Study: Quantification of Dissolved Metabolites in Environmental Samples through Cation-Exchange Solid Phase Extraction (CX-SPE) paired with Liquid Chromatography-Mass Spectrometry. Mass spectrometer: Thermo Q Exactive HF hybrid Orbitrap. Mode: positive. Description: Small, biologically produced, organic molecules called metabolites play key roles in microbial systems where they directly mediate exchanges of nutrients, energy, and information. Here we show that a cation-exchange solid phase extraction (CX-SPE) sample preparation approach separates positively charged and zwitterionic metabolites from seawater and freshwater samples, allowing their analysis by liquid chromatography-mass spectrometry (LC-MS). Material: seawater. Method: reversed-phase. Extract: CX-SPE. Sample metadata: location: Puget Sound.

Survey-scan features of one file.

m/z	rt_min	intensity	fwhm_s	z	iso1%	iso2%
99.532	0.78	1.7e5	8	-	-	-
277.061	0.78	1.5e5	3	-	-	-
129.979	0.78	1.5e5	9	-	-	-
167.005	0.78	1.5e5	3	-	-	-
200.092	0.78	1.3e5	6	-	-	-
156.052	0.78	1.2e5	4	-	-	-
186.185	0.78	9.9e4	7	-	-	-
228.098	0.78	9.0e4	6	-	-	-
194.975	0.78	8.9e4	7	-	-	-
119.069	0.79	3.4e5	2	-	-	-
244.093	0.79	2.3e5	5	-	-	-
111.969	0.79	2.3e5	9	-	-	-
185.092	0.79	2.1e5	7	-	-	-
99.513	0.79	1.7e5	10	-	-	-
233.023	0.79	1.7e5	4	-	-	-
290.012	0.79	1.5e5	3	-	-	-
141.510	0.79	1.5e5	5	-	-	-
516.011	0.79	1.3e5	2	-	-	-
213.279	0.79	1.3e5	9	-	-	-
192.976	0.79	1.2e5	9	-	-	-
157.047	0.79	1.0e5	6	-	-	-
116.107	0.79	4.0e5	7	-	-	-
142.071	0.79	4.0e5	2	-	-	-
100.040	0.79	3.2e5	6	-	-	-
217.028	0.79	2.3e5	6	-	-	-
274.038	0.79	1.8e5	7	-	-	-
257.545	0.79	1.3e5	3	-	-	-
126.066	0.79	1.2e5	6	-	-	-
187.003	0.79	1.0e5	7	-	-	-
123.117	0.79	1.0e5	11	-	-	-
91.028	0.79	8.9e4	7	-	-	-
102.055	0.80	4.1e5	6	-	-	-
336.033	0.80	2.6e5	3	-	-	-
224.504	0.80	2.0e5	4	-	-	-
185.024	0.80	1.8e5	7	-	-	-
531.976	0.80	1.7e5	2	-	-	-
120.066	0.80	1.5e5	3	-	-	-
406.975	0.80	7.2e4	3	-	-	-
171.993	0.80	3.9e5	7	-	-	-
432.029	0.80	3.5e5	4	-	-	-
286.134	0.80	3.5e5	3	-	-	-
170.973	0.80	1.6e5	11	-	-	-
139.988	0.80	1.4e5	10	-	-	-
153.066	0.80	1.1e5	3	-	-	-
195.994	0.80	9.9e4	5	-	-	-
409.013	0.80	9.3e4	5	-	-	-
204.087	0.80	8.7e4	3	-	-	-
171.006	0.80	8.4e4	6	-	-	-
153.091	0.80	7.5e4	5	-	-	-
218.984	0.80	7.0e4	4	-	-	-
103.087	0.81	4.5e5	4	-	-	-
142.071	0.81	3.0e5	1	-	-	-
176.001	0.81	2.6e5	2	-	-	-
223.097	0.81	1.6e5	52	-	-	-
139.982	0.81	1.0e5	6	-	-	-
133.072	0.81	1.0e5	4	-	-	-
195.000	0.81	7.6e4	6	-	-	-
174.008	0.81	6.4e4	1	-	-	-
705.104	0.81	4.2e5	3	1	34	-
190.144	0.81	2.7e5	4	-	-	-
214.016	0.81	1.4e5	3	-	-	-
372.029	0.81	1.1e5	3	-	-	-
171.084	0.81	9.0e4	2	-	-	-
119.086	0.81	7.0e4	5	-	-	-
114.972	0.82	1.8e5	7	-	-	-
493.122	0.82	1.6e5	3	-	-	-
99.014	0.82	1.0e5	3	-	-	-
437.008	0.82	8.9e4	5	-	-	-
376.041	0.82	8.1e4	3	-	-	-
167.045	0.82	7.6e4	3	-	-	-
226.053	0.82	7.2e4	6	-	-	-
391.003	0.82	7.0e4	3	-	-	-
195.968	0.82	6.4e4	4	-	-	-
223.038	0.82	9.4e4	2	-	-	-
302.546	0.82	8.7e4	6	-	-	-
276.971	0.82	8.7e4	4	-	-	-
291.989	0.82	8.5e4	2	-	-	-
143.093	0.82	8.2e4	2	-	-	-
101.080	0.82	8.2e4	5	-	-	-
227.983	0.82	7.7e4	4	-	-	-
111.541	0.82	7.7e4	2	-	-	-
348.070	0.82	7.5e4	2	-	-	-
128.046	0.82	6.9e4	1	-	-	-
153.127	0.82	6.4e4	5	-	-	-
119.069	0.83	4.3e5	3	-	-	-
146.081	0.83	3.8e5	2	-	-	-
196.048	0.83	1.9e5	7	-	-	-
225.196	0.83	1.1e5	4	-	-	-
131.075	0.83	1.1e5	12	-	-	-
136.062	0.83	9.8e4	4	-	-	-
180.073	0.83	9.4e4	3	-	-	-
131.930	0.83	8.2e4	6	-	-	-
163.039	0.83	7.7e4	5	-	-	-
354.033	0.83	7.2e4	5	-	-	-
149.038	0.83	6.4e4	2	-	-	-
199.988	0.84	4.1e5	6	-	-	-
175.094	0.84	3.8e5	3	-	-	-
128.951	0.84	3.8e5	7	-	-	-
144.102	0.84	3.4e5	12	-	-	-
137.988	0.84	1.8e5	7	-	-	-
